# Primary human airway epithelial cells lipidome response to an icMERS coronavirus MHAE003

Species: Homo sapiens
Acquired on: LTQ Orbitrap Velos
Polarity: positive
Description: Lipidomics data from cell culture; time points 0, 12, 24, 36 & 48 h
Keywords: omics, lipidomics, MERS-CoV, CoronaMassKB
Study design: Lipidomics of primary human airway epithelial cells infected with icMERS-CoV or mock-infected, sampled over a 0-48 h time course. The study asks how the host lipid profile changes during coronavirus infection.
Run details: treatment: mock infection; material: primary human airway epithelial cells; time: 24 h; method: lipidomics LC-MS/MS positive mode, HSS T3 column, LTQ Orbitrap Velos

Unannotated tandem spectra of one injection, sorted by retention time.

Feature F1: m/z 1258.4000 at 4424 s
594.933 68
608.875 13
622.965 9
637.149 9
650.981 14
652.665 7
664.944 100
679.041 6
680.863 8
681.794 11
695.939 11
1156.375 5
1198.547 13
1202.451 25
1214.717 5
1222.549 9
1240.671 45
1241.561 9

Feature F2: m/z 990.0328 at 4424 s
577.867 23
578.838 42
579.855 38
592.901 28
606.873 46
607.883 34
634.906 20
663.917 19
688.928 29
689.919 48
690.930 50
691.889 70
716.883 40
717.911 55
935.169 53
956.473 20
973.354 100
974.251 60

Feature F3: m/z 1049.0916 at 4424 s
95.086 3
97.101 3
109.101 7
113.059 7
123.117 4
131.070 12
495.896 2
498.199 2
629.522 12
839.040 2
868.850 2
880.775 13
935.827 12
936.837 100
991.894 6
992.897 47
1031.021 3
1049.089 74

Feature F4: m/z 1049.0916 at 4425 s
629.695 4
936.173 2
937.113 12
948.327 3
966.316 2
992.318 11
993.181 100
994.235 3
1030.377 3
1031.329 12

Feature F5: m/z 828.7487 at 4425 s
576.620 6
592.888 6
687.890 4
731.098 4
769.081 5
770.236 4
771.065 14
772.068 4
773.114 6
785.226 6
787.012 11
793.155 9
797.145 4
799.150 5
801.113 6
810.132 20
811.121 100
812.061 16

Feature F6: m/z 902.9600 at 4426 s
547.659 8
566.912 7
603.775 22
664.989 9
665.953 37
666.967 100
789.103 16
790.231 18
815.241 6
847.179 10
855.323 4
856.224 10
867.252 6
868.278 13
873.303 6
884.218 21
885.214 69
886.198 54

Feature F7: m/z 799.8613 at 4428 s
477.686 9
505.674 7
517.823 11
547.763 9
559.817 7
561.797 7
575.771 9
589.841 12
617.956 7
631.964 9
660.051 7
668.041 11
668.958 12
688.045 6
716.073 14
730.026 11
744.067 7
782.067 100

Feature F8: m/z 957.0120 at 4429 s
843.206 2
883.271 2
897.276 6
898.263 4
899.387 4
900.279 6
901.215 10
911.383 2
915.386 4
920.403 3
921.297 11
922.255 4
924.385 3
925.356 4
929.318 2
938.318 29
939.289 100
940.278 28

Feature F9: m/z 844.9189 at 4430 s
532.788 16
576.897 7
588.861 20
590.917 12
594.966 8
608.870 31
659.776 10
747.036 11
787.129 6
809.080 6
826.313 10
827.197 100
828.189 37

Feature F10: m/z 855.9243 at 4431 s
477.747 3
561.776 5
603.854 5
617.858 4
645.943 4
688.043 6
716.077 4
730.087 7
772.049 8
785.990 5
796.161 8
798.120 57
800.036 7
814.161 17
820.012 7
837.128 9
838.136 100
839.086 10

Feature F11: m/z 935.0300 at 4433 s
880.087 13
899.323 11
900.295 12
916.245 6
917.224 100
918.183 11

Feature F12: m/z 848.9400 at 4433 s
535.004 10
536.004 18
564.041 3
591.075 17
592.094 42
830.424 100
831.514 3

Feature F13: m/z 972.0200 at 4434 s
687.920 3
689.804 3
716.029 6
896.361 3
912.238 5
913.065 3
914.505 6
915.219 28
916.205 23
918.315 3
926.349 3
936.282 17
937.234 10
938.399 5
944.291 3
953.328 48
954.295 100
955.306 59

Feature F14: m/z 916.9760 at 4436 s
323.349 3
538.772 2
594.814 4
650.946 3
843.138 3
864.129 10
882.137 100
898.253 6
899.302 19
900.211 34

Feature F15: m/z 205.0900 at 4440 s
65.086 11
77.999 10
85.043 8
105.030 6
105.868 15
111.931 4
127.035 4
144.940 43
148.085 25
149.991 9
174.196 10
177.201 100
188.206 57
200.886 5

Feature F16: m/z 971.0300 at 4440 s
687.935 3
832.519 2
897.188 2
898.183 2
912.127 2
913.366 4
914.142 14
915.210 13
918.267 2
924.462 3
929.394 2
935.399 5
936.366 12
939.355 3
952.275 16
953.251 64
954.298 100

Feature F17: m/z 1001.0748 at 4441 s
678.044 3
939.372 4
941.367 7
942.134 4
943.506 5
944.329 3
945.209 21
954.341 25
955.377 5
959.170 4
965.372 10
966.476 5
969.541 4
971.478 3
973.377 4
982.372 6
983.371 100
984.429 13

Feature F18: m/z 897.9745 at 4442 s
603.875 5
646.001 5
688.016 5
730.057 6
771.904 11
786.015 4
814.165 8
824.127 5
838.182 7
840.148 17
841.157 8
842.091 5
856.153 11
862.135 9
868.360 4
879.209 24
880.210 100
881.172 10

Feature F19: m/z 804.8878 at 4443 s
787.168 100
788.151 6

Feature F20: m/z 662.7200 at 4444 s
357.124 13
644.890 100
645.895 18

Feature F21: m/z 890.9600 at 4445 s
201.192 4
856.237 6
872.241 4
873.227 13
874.197 100

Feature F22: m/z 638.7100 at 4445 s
620.019 100
620.995 18

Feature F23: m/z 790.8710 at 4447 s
534.851 20
535.861 11
552.952 7
593.008 18
605.746 51
756.039 4
772.340 10
773.217 100
774.124 92

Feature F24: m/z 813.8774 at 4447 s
184.110 12
531.855 25
533.873 7
547.898 8
561.789 7
575.940 8
589.893 9
603.899 7
617.908 7
632.029 10
660.020 9
673.916 9
688.055 8
716.008 14
730.070 9
744.093 12
758.084 11
796.037 100

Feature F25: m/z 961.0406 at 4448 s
606.887 8
634.992 3
635.849 6
662.967 5
898.279 4
899.362 4
900.287 9
901.423 3
904.215 3
905.177 6
908.301 6
924.350 4
925.492 15
926.219 84
930.355 3
942.282 21
943.315 55
944.130 100

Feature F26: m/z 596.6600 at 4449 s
359.400 33
577.892 100
578.842 74
579.732 16

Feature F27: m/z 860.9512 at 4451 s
548.895 13
578.951 9
590.842 6
594.923 5
604.915 9
842.213 7
843.226 93
844.173 100

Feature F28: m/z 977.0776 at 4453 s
577.783 2
677.904 3
920.205 2
921.138 3
922.110 6
941.346 12
942.305 10
958.499 8
959.346 100
960.258 5

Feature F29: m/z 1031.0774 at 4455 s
106.910 23
144.929 19
184.073 100
214.760 19
242.812 19
244.804 22
300.290 34
380.375 18
477.172 21
504.060 25
567.099 21
577.117 22
578.610 26
975.284 20
976.455 24
1011.271 20
1011.406 19
1012.366 23

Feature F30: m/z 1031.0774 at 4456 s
578.909 14
715.930 5
775.146 30
776.513 6
786.990 5
890.796 5
968.298 28
970.483 5
971.245 7
973.223 13
975.379 8
978.367 16
995.333 26
996.428 27
1001.271 7
1012.783 25
1013.413 100
1014.288 28

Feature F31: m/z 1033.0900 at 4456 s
109.102 7
173.095 5
184.073 47
191.178 6
204.830 4
426.215 4
440.333 4
464.068 4
525.989 4
548.915 4
694.293 4
747.488 4
885.683 5
918.822 4
960.969 4
976.873 25
1033.076 100

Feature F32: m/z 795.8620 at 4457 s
109.101 2
123.117 3
132.138 16
664.732 100
795.852 13

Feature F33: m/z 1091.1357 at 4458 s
95.049 3
95.085 5
97.101 3
109.101 4
113.060 6
123.117 4
131.070 8
221.095 2
629.518 6
689.653 2
866.770 3
921.813 6
922.820 32
977.879 12
978.883 100
1034.943 16
1073.074 3
1091.139 37

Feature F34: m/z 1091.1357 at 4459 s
629.818 3
979.224 12
990.410 3
1034.323 11
1035.249 100
1036.241 4
1072.377 3
1073.447 10

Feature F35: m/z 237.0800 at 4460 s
116.968 36
134.978 4
195.036 100
237.083 12

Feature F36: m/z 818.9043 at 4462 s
506.858 9
534.829 9
562.887 17
633.822 10
801.116 100
802.088 63

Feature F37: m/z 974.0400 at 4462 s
577.829 5
648.928 10
886.972 5
913.347 6
914.292 9
915.296 8
916.258 7
918.265 7
921.378 8
937.444 5
938.438 16
939.353 60
942.363 5
943.338 7
944.291 6
955.297 56
956.290 94
957.275 100

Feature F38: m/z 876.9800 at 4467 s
562.932 10
563.917 18
590.996 6
591.966 14
619.016 6
620.005 15
858.367 100
859.326 11

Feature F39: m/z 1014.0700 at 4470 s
748.049 4
936.185 5
940.284 3
941.422 3
954.202 8
955.203 3
957.294 3
958.225 35
968.396 7
972.334 3
978.368 11
979.431 8
980.402 3
982.335 5
984.324 4
995.532 11
996.346 100
997.334 13

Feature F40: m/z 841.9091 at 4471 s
184.048 8
547.732 6
561.831 6
575.852 6
589.824 8
617.921 6
631.817 6
645.932 8
673.949 9
687.943 11
701.992 7
716.120 10
729.911 6
758.104 11
772.121 5
786.091 9
824.088 100
825.104 12

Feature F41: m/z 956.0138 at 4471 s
577.918 2
872.279 2
880.246 2
882.233 2
896.320 5
897.476 4
898.266 12
900.258 7
906.292 4
910.287 2
913.279 2
914.251 6
920.321 15
924.304 2
925.378 2
937.335 26
938.324 100
939.384 11

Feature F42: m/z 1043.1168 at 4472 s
575.801 5
603.772 6
631.867 5
687.923 13
716.019 12
718.002 6
743.973 14
745.905 5
772.045 9
983.378 6
987.348 19
996.379 44
1007.338 8
1008.552 6
1011.415 8
1024.766 16
1025.409 100
1026.306 34

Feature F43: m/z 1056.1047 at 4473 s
758.133 4
804.934 4
983.275 6
985.492 4
997.368 6
999.379 6
1000.258 8
1001.251 29
1009.440 4
1011.368 5
1012.486 6
1013.609 4
1021.499 8
1022.488 6
1023.385 4
1029.428 3
1039.328 100
1040.411 29

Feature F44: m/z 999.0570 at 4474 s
747.040 3
887.611 3
924.311 3
940.273 3
941.437 5
943.263 3
944.136 9
953.320 4
954.411 3
955.273 2
956.340 3
958.351 3
964.387 13
965.377 3
968.290 3
981.387 9
982.342 100
983.364 11

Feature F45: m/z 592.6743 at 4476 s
591.664 23
592.387 1
592.425 1
592.473 1
592.504 1
592.675 100
592.825 1
592.863 1
592.908 1
592.995 1

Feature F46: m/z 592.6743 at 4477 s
592.033 30
592.942 100

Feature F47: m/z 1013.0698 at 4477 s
672.949 2
690.680 3
915.228 2
929.378 3
939.433 3
952.837 3
955.006 5
956.021 5
957.342 36
967.501 5
977.474 5
978.366 6
985.486 5
995.343 100
996.388 12

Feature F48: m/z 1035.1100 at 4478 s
109.101 23
184.073 43
195.850 11
242.841 13
357.782 13
406.287 12
621.900 11
664.728 37
665.733 58
669.962 11
832.536 11
851.954 11
978.881 100
1017.067 13

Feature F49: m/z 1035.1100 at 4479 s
614.879 7
664.999 15
666.052 29
923.164 8
961.542 6
964.412 7
977.455 10
978.318 10
979.228 100
989.335 7
991.261 9
999.486 6
1000.465 11
1001.403 7
1002.198 13
1016.583 14
1017.382 90
1018.362 16

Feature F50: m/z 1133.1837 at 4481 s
95.957 3
171.108 3
224.211 3
270.973 3
342.116 3
345.807 3
355.803 3
362.751 3
937.099 3
996.815 3
1020.953 4
1076.994 4
1133.176 100

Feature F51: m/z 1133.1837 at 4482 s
524.921 5
553.951 9
580.997 4
581.928 10
609.275 7
609.992 5
629.809 4
791.949 4
1007.383 7
1011.410 5
1021.308 16
1035.370 4
1074.176 5
1076.655 20
1077.321 100
1097.594 6
1115.514 61
1116.479 6

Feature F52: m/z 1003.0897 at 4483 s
634.884 9
678.000 4
678.929 8
891.269 7
905.554 4
928.482 5
929.390 5
941.398 4
944.196 7
945.245 9
947.343 15
950.388 7
967.563 10
968.394 20
973.386 6
974.282 4
985.284 100
986.252 28

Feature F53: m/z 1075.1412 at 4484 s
818.266 11
819.323 5
998.189 46
1004.469 6
1012.422 8
1015.181 5
1016.293 5
1017.358 13
1019.281 35
1022.384 11
1028.141 100
1038.612 4
1039.437 8
1040.390 32
1043.358 4
1056.672 22
1057.463 67
1058.401 38

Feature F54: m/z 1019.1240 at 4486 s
145.170 55
180.075 47
200.824 58
227.046 51
275.007 50
357.830 48
436.386 41
464.529 51
517.666 51
551.825 51
585.320 48
666.726 100
763.490 52
850.349 53
868.860 47
905.060 47
922.363 52
977.111 47

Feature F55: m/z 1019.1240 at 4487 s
959.339 2
963.160 4
964.208 10
970.434 3
983.411 8
984.365 4
1001.348 100
1002.323 5

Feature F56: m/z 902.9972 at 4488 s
547.761 4
589.969 4
590.866 8
594.882 18
596.036 4
603.794 22
647.108 4
648.003 3
650.992 5
666.121 12
667.021 26
843.242 5
845.128 5
868.311 6
873.380 6
884.275 31
885.325 88
886.226 100

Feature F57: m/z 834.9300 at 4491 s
268.300 1
272.295 6
273.298 5
282.316 1
283.319 1
296.331 4
297.334 3
300.326 16
301.329 12
302.333 2
328.357 5
329.361 5
356.389 6
357.392 6
358.395 1
815.913 3
816.917 4
834.929 100

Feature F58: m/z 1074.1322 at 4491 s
121.100 5
123.116 7
133.039 5
149.059 10
184.813 5
252.783 5
342.029 6
376.125 4
422.861 5
536.236 6
579.631 7
586.672 5
833.101 6
834.048 5
853.880 5
1001.590 4
1017.913 21
1074.126 100

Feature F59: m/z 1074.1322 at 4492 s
578.891 11
579.897 8
773.065 7
773.965 8
817.206 26
818.112 18
822.098 10
894.292 6
1011.362 39
1014.271 7
1018.189 67
1019.243 8
1021.394 7
1038.459 35
1039.354 36
1055.470 31
1056.353 100
1057.289 23

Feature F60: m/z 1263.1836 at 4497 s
611.917 6
750.219 6
756.368 6
850.299 6
1190.391 5
1191.651 8
1200.640 10
1203.376 13
1204.699 12
1205.577 14
1206.624 11
1216.518 6
1217.690 7
1227.857 7
1233.628 9
1244.771 17
1245.609 59
1246.649 100
